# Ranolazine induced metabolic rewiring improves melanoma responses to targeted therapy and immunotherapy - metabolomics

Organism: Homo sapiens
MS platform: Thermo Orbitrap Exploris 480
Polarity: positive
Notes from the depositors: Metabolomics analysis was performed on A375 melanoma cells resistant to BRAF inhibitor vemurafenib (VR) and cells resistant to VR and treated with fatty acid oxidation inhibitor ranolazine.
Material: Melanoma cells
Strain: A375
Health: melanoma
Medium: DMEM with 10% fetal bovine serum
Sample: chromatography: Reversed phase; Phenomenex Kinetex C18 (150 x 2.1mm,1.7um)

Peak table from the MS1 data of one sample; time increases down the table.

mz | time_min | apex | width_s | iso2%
103.087 | 2.97 | 6.7e4 | 5 | -
164.101 | 2.97 | 6.5e4 | 1 | -
178.109 | 2.97 | 6.0e4 | 2 | -
197.103 | 2.97 | 5.7e4 | 2 | -
139.098 | 2.97 | 5.0e4 | 2 | -
162.090 | 2.97 | 4.8e4 | 3 | -
124.051 | 2.97 | 4.5e4 | 3 | -
225.098 | 2.97 | 4.4e4 | 5 | -
181.108 | 2.97 | 4.4e4 | 7 | -
425.215 | 2.98 | 8.1e5 | 11 | 3
186.981 | 2.98 | 6.8e4 | 25 | -
501.376 | 2.98 | 4.4e4 | 4 | -
123.079 | 2.98 | 7.1e5 | 2 | -
138.103 | 2.98 | 1.8e5 | 3 | -
70.065 | 2.98 | 1.5e5 | 3 | -
452.395 | 2.98 | 1.3e5 | 4 | -
108.068 | 2.98 | 9.5e4 | 3 | -
142.134 | 2.98 | 5.9e4 | 3 | -
208.156 | 2.98 | 5.2e4 | 2 | -
71.060 | 2.98 | 4.1e4 | 4 | -
87.092 | 2.99 | 8.3e5 | 3 | -
126.103 | 2.99 | 5.3e5 | 3 | -
111.092 | 2.99 | 4.2e5 | 3 | -
112.087 | 2.99 | 3.9e5 | 3 | -
113.107 | 2.99 | 1.8e5 | 3 | -
85.040 | 2.99 | 1.3e5 | 2 | -
114.103 | 2.99 | 1.0e5 | 5 | -
101.107 | 2.99 | 8.9e4 | 3 | -
457.350 | 2.99 | 1.2e5 | 4 | -
383.204 | 2.99 | 4.9e4 | 11 | -
100.039 | 3.00 | 2.0e5 | 1 | -
408.368 | 3.00 | 2.0e5 | 4 | -
117.066 | 3.00 | 8.9e4 | 3 | -
227.410 | 3.00 | 8.9e4 | 9 | -
76.039 | 3.00 | 8.2e4 | 4 | -
369.298 | 3.01 | 2.1e5 | 4 | -
807.571 | 3.01 | 1.3e5 | 17 | -
391.342 | 3.01 | 4.8e4 | 4 | -
99.512 | 3.01 | 4.8e4 | 8 | -
111.522 | 3.01 | 4.7e4 | 5 | -
775.546 | 3.01 | 4.3e4 | 14 | -
413.324 | 3.01 | 3.0e5 | 3 | -
175.098 | 3.01 | 6.6e4 | 2 | -
283.282 | 3.03 | 1.0e5 | 5 | -
194.115 | 3.04 | 5.1e4 | 10 | -
408.308 | 3.04 | 8.5e4 | 2 | -
175.098 | 3.04 | 8.1e4 | 2 | -
364.342 | 3.05 | 1.4e5 | 5 | -
226.180 | 3.05 | 1.1e5 | 2 | -
157.050 | 3.05 | 4.4e4 | 12 | -
87.092 | 3.05 | 5.4e5 | 4 | -
88.076 | 3.05 | 1.7e5 | 24 | -
110.522 | 3.05 | 1.2e5 | 6 | -
209.154 | 3.05 | 4.3e4 | 2 | -
195.123 | 3.06 | 5.9e4 | 23 | -
100.112 | 3.06 | 1.6e5 | 25 | -
771.070 | 3.06 | 4.2e4 | 4 | -
184.986 | 3.07 | 1.7e5 | 24 | -
88.112 | 3.07 | 5.9e4 | 23 | -
170.096 | 3.07 | 1.1e5 | 24 | -
112.112 | 3.08 | 1.2e5 | 24 | -
241.140 | 3.09 | 6.4e4 | 2 | -
343.286 | 3.09 | 4.1e4 | 11 | -
203.091 | 3.09 | 5.1e4 | 22 | -
455.334 | 3.10 | 1.4e5 | 2 | -
407.756 | 3.10 | 5.7e4 | 6 | -
144.982 | 3.10 | 6.0e5 | 15 | -
450.379 | 3.10 | 6.7e4 | 4 | -
228.196 | 3.11 | 1.8e5 | 2 | -
244.191 | 3.11 | 1.3e5 | 2 | -
226.180 | 3.11 | 1.1e5 | 2 | -
683.463 | 3.11 | 5.0e4 | 4 | -
209.154 | 3.11 | 4.3e4 | 2 | -
663.366 | 3.11 | 3.2e5 | 5 | 11
71.382 | 3.11 | 1.8e5 | 4 | -
227.410 | 3.11 | 9.3e4 | 4 | -
626.413 | 3.11 | 7.2e4 | 3 | -
71.494 | 3.11 | 6.9e4 | 3 | -
78.273 | 3.11 | 6.8e4 | 3 | -
71.933 | 3.11 | 6.1e4 | 3 | -
294.155 | 3.11 | 5.2e4 | 24 | -
140.082 | 3.12 | 8.4e5 | 4 | -
126.103 | 3.12 | 4.6e5 | 6 | -
96.068 | 3.12 | 2.3e5 | 3 | -
138.103 | 3.12 | 1.8e5 | 4 | -
101.035 | 3.12 | 1.7e5 | 4 | -
96.056 | 3.12 | 1.3e5 | 3 | -
140.118 | 3.12 | 1.1e5 | 2 | -
101.107 | 3.12 | 1.0e5 | 4 | -
86.079 | 3.12 | 9.5e4 | 4 | -
114.103 | 3.12 | 9.3e4 | 2 | -
125.107 | 3.12 | 8.8e4 | 4 | -
76.039 | 3.12 | 8.6e4 | 6 | -
142.134 | 3.12 | 7.3e4 | 2 | -
73.076 | 3.12 | 5.9e4 | 2 | -
227.408 | 3.13 | 8.6e4 | 7 | -
668.452 | 3.13 | 5.1e5 | 3 | -
625.410 | 3.13 | 1.6e5 | 4 | -
670.470 | 3.13 | 1.2e5 | 4 | -
755.484 | 3.13 | 1.1e5 | 2 | -
682.468 | 3.13 | 7.8e4 | 2 | -
709.479 | 3.13 | 6.6e4 | 4 | -
752.522 | 3.13 | 6.2e4 | 3 | -
165.077 | 3.13 | 4.6e4 | 4 | -
656.453 | 3.13 | 4.2e4 | 4 | -
711.495 | 3.14 | 5.9e4 | 4 | -
110.522 | 3.15 | 9.7e4 | 5 | -
126.103 | 3.16 | 4.0e5 | 1 | -
522.437 | 3.16 | 1.9e5 | 2 | -
158.096 | 3.16 | 1.6e5 | 23 | -
100.063 | 3.16 | 1.3e5 | 4 | -
199.180 | 3.16 | 6.6e4 | 23 | -
108.056 | 3.16 | 6.5e4 | 2 | -
771.575 | 3.16 | 4.9e4 | 4 | -
645.150 | 3.16 | 4.1e4 | 4 | -
640.195 | 3.16 | 3.9e5 | 7 | 33
69.045 | 3.16 | 1.8e5 | 24 | -
84.510 | 3.16 | 1.5e5 | 5 | -
774.544 | 3.16 | 9.8e4 | 5 | -
746.511 | 3.16 | 4.3e4 | 11 | -
174.128 | 3.19 | 2.6e5 | 24 | -
247.167 | 3.19 | 2.1e5 | 25 | -
146.980 | 3.19 | 3.0e5 | 16 | -
111.020 | 3.19 | 2.9e5 | 10 | -
586.374 | 3.19 | 2.6e5 | 2 | -
277.128 | 3.19 | 2.1e5 | 24 | -
102.128 | 3.19 | 1.2e5 | 24 | -
328.321 | 3.19 | 5.1e4 | 1 | -
144.982 | 3.20 | 6.5e5 | 10 | -
74.096 | 3.20 | 2.6e5 | 23 | -
607.303 | 3.20 | 4.2e4 | 2 | -
591.329 | 3.20 | 1.6e5 | 2 | -
113.107 | 3.21 | 2.3e5 | 2 | -
248.148 | 3.21 | 1.6e5 | 2 | -
341.305 | 3.21 | 1.3e5 | 2 | -
114.103 | 3.21 | 9.8e4 | 2 | -
192.124 | 3.21 | 8.4e4 | 2 | -
152.082 | 3.21 | 8.4e4 | 2 | -
181.145 | 3.21 | 8.0e4 | 2 | -
180.124 | 3.21 | 5.9e4 | 6 | -
140.068 | 3.21 | 5.7e4 | 4 | -
142.134 | 3.21 | 5.7e4 | 2 | -
139.098 | 3.21 | 5.0e4 | 1 | -
114.091 | 3.21 | 4.1e4 | 24 | -
87.092 | 3.22 | 8.0e5 | 2 | -
123.079 | 3.22 | 7.6e5 | 1 | -
163.098 | 3.22 | 7.1e5 | 2 | -
128.118 | 3.22 | 6.7e5 | 2 | -
110.071 | 3.22 | 5.4e5 | 1 | -
97.076 | 3.22 | 5.4e5 | 2 | -
126.103 | 3.22 | 5.3e5 | 2 | -
111.092 | 3.22 | 4.4e5 | 2 | -
112.087 | 3.22 | 3.8e5 | 2 | -
95.061 | 3.22 | 3.5e5 | 1 | -
101.071 | 3.22 | 3.3e5 | 3 | -
359.316 | 3.22 | 3.2e5 | 2 | -
122.071 | 3.22 | 3.1e5 | 1 | -
153.113 | 3.22 | 3.1e5 | 2 | -
98.071 | 3.22 | 2.6e5 | 1 | -
161.082 | 3.22 | 2.1e5 | 2 | -
136.087 | 3.22 | 2.1e5 | 1 | -
151.098 | 3.22 | 1.9e5 | 2 | -
165.113 | 3.22 | 1.9e5 | 5 | -
70.065 | 3.22 | 1.9e5 | 1 | -
138.103 | 3.22 | 1.9e5 | 2 | -
96.068 | 3.22 | 1.8e5 | 2 | -
171.149 | 3.22 | 1.7e5 | 25 | -
202.109 | 3.22 | 1.6e5 | 7 | -
114.074 | 3.22 | 1.6e5 | 2 | -
101.035 | 3.22 | 1.5e5 | 1 | -
100.063 | 3.22 | 1.5e5 | 2 | -
177.113 | 3.22 | 1.4e5 | 2 | -
175.098 | 3.22 | 1.4e5 | 1 | -
72.044 | 3.22 | 1.3e5 | 1 | -
160.074 | 3.22 | 1.1e5 | 2 | -
96.056 | 3.22 | 1.1e5 | 2 | -
200.093 | 3.22 | 1.0e5 | 1 | -
190.109 | 3.22 | 9.3e4 | 1 | -
125.107 | 3.22 | 9.1e4 | 2 | -
148.087 | 3.22 | 9.0e4 | 1 | -
135.079 | 3.22 | 8.9e4 | 2 | -
120.056 | 3.22 | 8.7e4 | 2 | -
121.064 | 3.22 | 8.5e4 | 2 | -
119.086 | 3.22 | 8.0e4 | 2 | -
138.066 | 3.22 | 7.9e4 | 1 | -
76.039 | 3.22 | 7.4e4 | 2 | -
154.097 | 3.22 | 6.9e4 | 2 | -
137.082 | 3.22 | 6.6e4 | 2 | -
176.093 | 3.22 | 6.2e4 | 1 | -
165.077 | 3.22 | 6.2e4 | 2 | -
188.093 | 3.22 | 6.1e4 | 1 | -
206.140 | 3.22 | 6.1e4 | 2 | -
177.077 | 3.22 | 6.0e4 | 1 | -
180.096 | 3.22 | 5.4e4 | 2 | -
142.097 | 3.22 | 4.8e4 | 1 | -
229.120 | 3.22 | 4.6e4 | 6 | -
204.124 | 3.22 | 4.4e4 | 5 | -
220.119 | 3.22 | 4.3e4 | 1 | -
159.067 | 3.22 | 4.3e4 | 2 | -
134.071 | 3.22 | 4.3e4 | 2 | -
